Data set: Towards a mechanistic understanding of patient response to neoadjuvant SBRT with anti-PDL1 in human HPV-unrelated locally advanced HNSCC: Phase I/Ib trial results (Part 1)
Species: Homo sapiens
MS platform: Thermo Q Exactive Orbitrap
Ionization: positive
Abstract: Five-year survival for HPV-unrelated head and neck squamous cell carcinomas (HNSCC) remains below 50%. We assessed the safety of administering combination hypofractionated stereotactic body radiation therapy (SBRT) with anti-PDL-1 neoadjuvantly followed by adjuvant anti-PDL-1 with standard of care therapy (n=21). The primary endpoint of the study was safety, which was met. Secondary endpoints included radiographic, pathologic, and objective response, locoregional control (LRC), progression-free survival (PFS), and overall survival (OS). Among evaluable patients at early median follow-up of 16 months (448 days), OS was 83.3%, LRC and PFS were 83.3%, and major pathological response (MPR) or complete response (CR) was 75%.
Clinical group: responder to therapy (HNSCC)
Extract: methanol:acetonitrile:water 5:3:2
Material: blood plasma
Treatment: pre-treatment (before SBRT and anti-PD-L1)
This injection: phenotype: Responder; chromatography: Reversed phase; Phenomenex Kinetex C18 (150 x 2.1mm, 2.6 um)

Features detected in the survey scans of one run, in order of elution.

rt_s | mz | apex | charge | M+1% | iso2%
265 | 321.023 | 5.0e4 | - | - | -
265 | 182.081 | 3.9e4 | - | - | -
265 | 99.092 | 3.3e4 | - | - | -
265 | 510.186 | 3.1e4 | - | - | -
265 | 107.086 | 2.9e4 | - | - | -
265 | 194.525 | 2.9e4 | - | - | -
265 | 391.109 | 3.0e4 | - | - | -
265 | 538.164 | 2.9e4 | - | - | -
265 | 241.074 | 2.9e4 | - | - | -
265 | 194.118 | 2.5e4 | - | - | -
265 | 133.097 | 2.2e4 | - | - | -
265 | 123.049 | 4.3e4 | - | - | -
265 | 174.953 | 4.2e4 | - | - | -
265 | 181.072 | 3.9e4 | - | - | -
265 | 359.007 | 2.8e4 | - | - | -
265 | 119.014 | 2.8e4 | - | - | -
265 | 539.146 | 2.3e4 | - | - | -
266 | 297.243 | 2.7e4 | - | - | -
266 | 331.284 | 2.7e4 | - | - | -
266 | 69.034 | 2.6e4 | - | - | -
267 | 207.033 | 2.5e4 | - | - | -
267 | 184.097 | 2.2e4 | - | - | -
267 | 137.059 | 2.8e4 | - | - | -
268 | 295.926 | 8.4e4 | - | - | -
268 | 290.309 | 8.3e4 | - | - | -
268 | 730.243 | 2.6e4 | - | - | -
268 | 290.305 | 1.1e5 | - | - | -
268 | 127.075 | 4.7e4 | - | - | -
269 | 355.012 | 1.1e5 | - | - | -
269 | 92.523 | 2.5e4 | - | - | -
269 | 120.081 | 2.4e4 | - | - | -
269 | 185.117 | 2.3e4 | - | - | -
269 | 370.023 | 5.8e4 | - | - | -
269 | 150.027 | 3.2e4 | - | - | -
269 | 91.543 | 3.0e4 | - | - | -
269 | 170.117 | 2.7e4 | - | - | -
269 | 143.154 | 2.3e4 | - | - | -
269 | 180.065 | 3.7e4 | - | - | -
269 | 382.990 | 3.5e4 | - | - | -
269 | 208.039 | 2.8e4 | - | - | -
269 | 217.105 | 2.5e4 | - | - | -
269 | 109.029 | 2.4e4 | - | - | -
269 | 166.050 | 2.4e4 | - | - | -
269 | 117.074 | 2.2e4 | - | - | -
269 | 129.091 | 2.2e4 | - | - | -
270 | 99.092 | 2.7e4 | - | - | -
270 | 178.009 | 4.0e4 | - | - | -
270 | 141.055 | 3.0e4 | - | - | -
270 | 106.050 | 2.8e4 | - | - | -
270 | 336.018 | 2.6e4 | - | - | -
270 | 267.268 | 2.4e4 | - | - | -
270 | 85.085 | 3.1e4 | - | - | -
270 | 235.133 | 3.0e4 | - | - | -
270 | 99.081 | 3.0e4 | - | - | -
271 | 269.247 | 3.1e4 | - | - | -
271 | 75.101 | 2.6e4 | - | - | -
271 | 100.012 | 2.6e4 | - | - | -
271 | 140.070 | 5.2e4 | - | - | -
271 | 149.071 | 3.1e4 | - | - | -
271 | 103.087 | 2.8e4 | - | - | -
271 | 99.014 | 2.3e4 | - | - | -
271 | 164.071 | 2.2e4 | - | - | -
271 | 667.175 | 3.2e4 | - | - | -
272 | 595.136 | 2.7e4 | - | - | -
272 | 357.066 | 3.4e4 | - | - | -
272 | 130.967 | 2.7e4 | - | - | -
273 | 127.075 | 4.6e4 | - | - | -
273 | 331.284 | 2.7e5 | - | - | -
273 | 359.315 | 1.7e5 | - | - | -
273 | 313.273 | 1.2e5 | - | - | -
273 | 256.263 | 3.7e4 | - | - | -
273 | 359.007 | 3.2e4 | - | - | -
273 | 521.137 | 3.1e4 | - | - | -
273 | 184.097 | 2.7e4 | - | - | -
273 | 221.154 | 2.5e4 | - | - | -
273 | 225.185 | 2.4e4 | - | - | -
273 | 333.051 | 2.0e4 | - | - | -
273 | 267.268 | 4.6e4 | - | - | -
273 | 158.986 | 3.1e4 | - | - | -
273 | 141.055 | 2.8e4 | - | - | -
273 | 281.247 | 2.7e4 | - | - | -
273 | 297.243 | 2.4e4 | - | - | -
273 | 172.170 | 2.3e4 | - | - | -
274 | 357.008 | 4.9e4 | - | - | -
274 | 607.169 | 3.3e4 | - | - | -
274 | 253.216 | 2.6e4 | - | - | -
274 | 155.975 | 2.6e4 | - | - | -
274 | 538.146 | 2.5e4 | - | - | -
274 | 97.065 | 2.5e4 | - | - | -
274 | 332.119 | 2.1e4 | - | - | -
274 | 181.988 | 3.1e4 | - | - | -
274 | 140.034 | 2.8e4 | - | - | -
274 | 170.117 | 2.8e4 | - | - | -
274 | 106.050 | 2.3e4 | - | - | -
274 | 140.070 | 5.5e4 | - | - | -
274 | 293.007 | 4.5e4 | - | - | -
274 | 149.940 | 2.5e4 | - | - | -
275 | 217.105 | 2.4e4 | - | - | -
275 | 120.066 | 2.3e4 | - | - | -
276 | 71.050 | 2.6e4 | - | - | -
276 | 168.102 | 2.3e4 | - | - | -
277 | 146.118 | 9.2e4 | - | - | -
277 | 127.075 | 5.3e4 | - | - | -
277 | 99.014 | 4.2e4 | - | - | -
277 | 353.010 | 3.4e4 | - | - | -
277 | 162.112 | 3.1e4 | - | - | -
277 | 88.113 | 3.0e4 | - | - | -
277 | 730.244 | 3.0e4 | - | - | -
277 | 224.128 | 2.9e4 | - | - | -
277 | 335.118 | 2.7e4 | - | - | -
277 | 150.027 | 2.6e4 | - | - | -
277 | 208.039 | 2.5e4 | - | - | -
277 | 85.085 | 2.3e4 | - | - | -
277 | 118.035 | 2.3e4 | - | - | -
277 | 168.016 | 2.1e4 | - | - | -
277 | 109.522 | 5.1e4 | - | - | -
277 | 113.096 | 2.8e4 | - | - | -
277 | 75.101 | 2.7e4 | - | - | -
277 | 147.076 | 2.6e4 | - | - | -
277 | 131.070 | 2.6e4 | - | - | -
277 | 336.018 | 2.6e4 | - | - | -
277 | 180.102 | 2.5e4 | - | - | -
277 | 82.015 | 2.4e4 | - | - | -
278 | 295.928 | 6.3e4 | - | - | -
278 | 373.016 | 3.6e4 | - | - | -
278 | 332.206 | 3.1e4 | - | - | -
278 | 267.268 | 2.7e4 | - | - | -
278 | 152.036 | 2.5e4 | - | - | -
278 | 148.097 | 2.4e4 | - | - | -
278 | 447.099 | 2.4e4 | - | - | -
278 | 358.021 | 4.3e4 | - | - | -
278 | 201.972 | 2.6e4 | - | - | -
278 | 176.030 | 2.5e4 | - | - | -
278 | 138.091 | 2.3e4 | - | - | -
278 | 137.133 | 2.0e4 | - | - | -
278 | 307.113 | 4.4e4 | - | - | -
278 | 357.066 | 2.9e4 | - | - | -
278 | 166.050 | 2.8e4 | - | - | -
278 | 435.170 | 2.7e4 | - | - | -
278 | 179.091 | 2.6e4 | - | - | -
278 | 269.247 | 2.5e4 | - | - | -
278 | 359.028 | 2.3e4 | - | - | -
279 | 126.092 | 3.0e4 | - | - | -
279 | 78.000 | 2.9e4 | - | - | -
279 | 152.995 | 2.6e4 | - | - | -
279 | 196.126 | 2.3e4 | - | - | -
279 | 181.988 | 1.9e4 | - | - | -
279 | 360.151 | 3.0e4 | - | - | -
279 | 521.137 | 2.8e4 | - | - | -
279 | 170.118 | 2.7e4 | - | - | -
279 | 129.979 | 2.3e4 | - | - | -
279 | 158.986 | 2.0e4 | - | - | -
281 | 295.925 | 4.5e4 | - | - | -
281 | 109.065 | 2.3e4 | - | - | -
281 | 172.170 | 1.9e4 | - | - | -
282 | 70.041 | 2.9e4 | - | - | -
282 | 92.523 | 2.2e4 | - | - | -
282 | 127.075 | 4.5e4 | - | - | -
283 | 115.029 | 2.8e4 | - | - | -
283 | 76.077 | 2.5e4 | - | - | -
283 | 355.025 | 8.6e4 | - | - | -
283 | 211.169 | 2.9e4 | - | - | -
283 | 171.076 | 2.8e4 | - | - | -
283 | 447.099 | 2.8e4 | - | - | -
283 | 137.071 | 2.4e4 | - | - | -
283 | 217.105 | 2.4e4 | - | - | -
283 | 129.019 | 2.2e4 | - | - | -
283 | 197.117 | 2.2e4 | - | - | -
283 | 133.975 | 2.1e4 | - | - | -
283 | 269.284 | 2.1e4 | - | - | -
283 | 117.103 | 2.1e4 | - | - | -
283 | 142.123 | 2.0e4 | - | - | -
284 | 354.012 | 2.9e4 | - | - | -
284 | 510.186 | 2.8e4 | - | - | -
284 | 382.990 | 2.5e4 | - | - | -
284 | 168.055 | 2.1e4 | - | - | -
284 | 82.015 | 1.9e4 | - | - | -
284 | 83.040 | 2.5e4 | - | - | -
284 | 184.097 | 2.1e4 | - | - | -
284 | 335.118 | 2.0e4 | - | - | -
284 | 148.097 | 2.0e4 | - | - | -
285 | 108.518 | 3.1e4 | - | - | -
285 | 107.071 | 2.0e4 | - | - | -
286 | 127.075 | 5.6e4 | - | - | -
286 | 332.048 | 2.1e4 | - | - | -
287 | 216.018 | 2.6e4 | - | - | -
287 | 109.522 | 2.6e4 | - | - | -
287 | 118.035 | 2.6e4 | - | - | -
287 | 159.065 | 2.2e4 | - | - | -
287 | 147.076 | 2.2e4 | - | - | -
287 | 119.086 | 2.2e4 | - | - | -
287 | 133.050 | 2.0e4 | - | - | -
287 | 127.075 | 4.6e4 | - | - | -
287 | 142.123 | 3.1e4 | - | - | -
287 | 153.055 | 2.4e4 | - | - | -
287 | 112.967 | 2.4e4 | - | - | -
287 | 121.040 | 2.3e4 | - | - | -
287 | 150.077 | 2.2e4 | - | - | -
287 | 194.081 | 2.0e4 | - | - | -
287 | 81.034 | 1.9e4 | - | - | -
